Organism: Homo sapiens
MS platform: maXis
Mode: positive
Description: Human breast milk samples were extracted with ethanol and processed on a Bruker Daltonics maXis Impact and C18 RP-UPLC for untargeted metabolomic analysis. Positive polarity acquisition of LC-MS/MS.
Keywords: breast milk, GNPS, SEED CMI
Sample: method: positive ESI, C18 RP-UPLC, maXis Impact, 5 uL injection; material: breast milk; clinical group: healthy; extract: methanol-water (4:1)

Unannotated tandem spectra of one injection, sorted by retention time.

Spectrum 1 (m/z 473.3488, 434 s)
m/z: 112.0270; 123.1181; 131.0033; 149.0106; 167.0217; 217.1270; 223.0491; 224.0527; 226.1329; 267.1635; 285.1730; 285.2382; 286.1801; 303.1832; 304.1891; 321.1966; 322.2270; 322.7262; 359.2106; 360.2107; 377.2202; 378.2247
I: 0.219; 0.072; 0.150; 0.146; 0.308; 0.593; 0.614; 0.095; 0.141; 0.173; 0.374; 0.117; 0.065; 1.000; 0.175; 0.152; 0.372; 0.268; 0.596; 0.135; 0.373; 0.069

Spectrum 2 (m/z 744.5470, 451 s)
m/z: 120.9682; 123.1183; 140.0692; 149.1356; 184.0731; 247.2380; 259.2013; 265.2529; 292.2792; 296.9988; 308.3001; 339.1746; 339.2842; 340.2909; 424.0240; 437.0815; 601.5208; 602.5418; 603.5350; 604.5387; 605.5565; 606.5518
I: 0.071; 0.096; 0.066; 0.072; 0.303; 0.176; 0.076; 0.123; 0.089; 0.070; 0.080; 0.075; 0.220; 0.078; 0.065; 0.078; 0.076; 0.065; 1.000; 0.648; 0.294; 0.127

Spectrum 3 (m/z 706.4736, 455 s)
m/z: 125.0008; 178.9302; 184.0723; 247.2049; 291.2385; 291.9366; 297.1725; 311.1751; 313.1408; 317.2020; 340.2920; 351.2500; 355.2105; 377.2754; 486.0513; 492.3398; 511.0424; 523.4601; 563.4772; 679.7620; 704.8095; 706.4675
I: 0.076; 0.063; 1.000; 0.158; 0.094; 0.075; 0.094; 0.077; 0.063; 0.074; 0.059; 0.167; 0.066; 0.151; 0.060; 0.055; 0.058; 0.076; 0.059; 0.057; 0.065; 0.189

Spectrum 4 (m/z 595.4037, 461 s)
m/z: 301.2032; 317.1780; 318.1819; 335.1889; 336.1936; 353.1986
I: 0.025; 0.680; 0.136; 1.000; 0.177; 0.020

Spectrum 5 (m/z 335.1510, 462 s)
m/z: 130.9987; 140.9844; 142.9805; 142.9960; 146.9975; 149.0132; 166.9995; 168.9778; 169.0137; 170.9953; 174.9895; 185.0090; 189.0048; 191.0028; 209.0102; 255.0654; 281.0999; 317.1765; 318.1872; 329.1092; 331.1342; 333.1525
I: 0.192; 0.416; 0.162; 0.164; 0.169; 0.135; 0.222; 0.133; 0.141; 0.246; 0.399; 0.245; 0.345; 0.240; 0.126; 0.137; 0.149; 1.000; 0.351; 0.154; 0.212; 0.315

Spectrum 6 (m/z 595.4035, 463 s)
m/z: 317.1796; 318.1824; 335.1897; 336.1919; 337.1939
I: 0.880; 0.118; 1.000; 0.216; 0.034

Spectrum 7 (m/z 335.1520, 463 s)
m/z: 131.0009; 140.9826; 142.9985; 153.9908; 154.9766; 157.0161; 158.9954; 166.9957; 170.9946; 174.9892; 176.9856; 185.0110; 189.0058; 195.0308; 203.0058; 215.0201; 225.0450; 235.1174; 317.1808; 318.1854; 331.1421; 333.1580
I: 0.139; 0.162; 0.157; 0.145; 0.114; 0.226; 0.165; 0.211; 0.248; 0.220; 0.271; 0.151; 0.241; 0.200; 0.115; 0.164; 0.128; 0.123; 1.000; 0.196; 0.138; 0.202

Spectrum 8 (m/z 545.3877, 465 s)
m/z: 184.0694; 317.1785; 318.1810; 319.2147; 335.1894; 336.1935; 337.1969; 353.2072
I: 0.020; 0.533; 0.190; 0.024; 1.000; 0.168; 0.041; 0.034

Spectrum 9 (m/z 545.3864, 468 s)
m/z: 119.0497; 317.1778; 318.1844; 329.7004; 335.1889; 336.1931; 353.2034; 405.8148
I: 0.025; 0.635; 0.099; 0.024; 1.000; 0.117; 0.047; 0.021

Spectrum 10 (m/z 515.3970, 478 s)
m/z: 109.0995; 112.0263; 131.0011; 149.0134; 167.0213; 223.0491; 231.1417; 239.2356; 240.1462; 295.1931; 313.2049; 313.2763; 314.2076; 331.2172; 332.2197; 349.2268; 350.2574; 350.7566; 359.2635; 387.2417; 405.2508; 406.2580
I: 0.056; 0.145; 0.155; 0.179; 0.222; 0.335; 0.430; 0.163; 0.060; 0.339; 0.305; 0.115; 0.061; 1.000; 0.146; 0.146; 0.578; 0.131; 0.065; 0.565; 0.201; 0.066

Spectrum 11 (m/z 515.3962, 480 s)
m/z: 112.0264; 131.0029; 149.0141; 167.0261; 223.0494; 231.1421; 240.1468; 295.1944; 313.2051; 313.2776; 331.2154; 332.2188; 349.2291; 350.2602; 350.4117; 350.7521; 351.2573; 377.9054; 387.2441; 388.2485; 405.2560; 423.2661
I: 0.227; 0.245; 0.133; 0.276; 0.874; 0.708; 0.141; 0.208; 0.436; 0.152; 1.000; 0.143; 0.234; 0.597; 0.119; 0.121; 0.169; 0.088; 0.474; 0.137; 0.291; 0.099

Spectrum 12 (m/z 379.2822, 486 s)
m/z: 129.0471; 146.9938; 156.9829; 158.9715; 170.9976; 173.0145; 185.0289; 187.1262; 189.0036; 190.9983; 192.9977; 193.0492; 203.0244; 205.0590; 215.0184; 233.0900; 321.0712; 336.1686; 337.1607; 337.1993; 352.1709; 379.2831
I: 0.060; 0.053; 0.065; 0.058; 0.061; 0.053; 0.086; 0.058; 0.092; 0.072; 0.072; 0.056; 0.055; 0.060; 0.056; 0.064; 0.054; 0.057; 0.052; 0.108; 0.108; 1.000
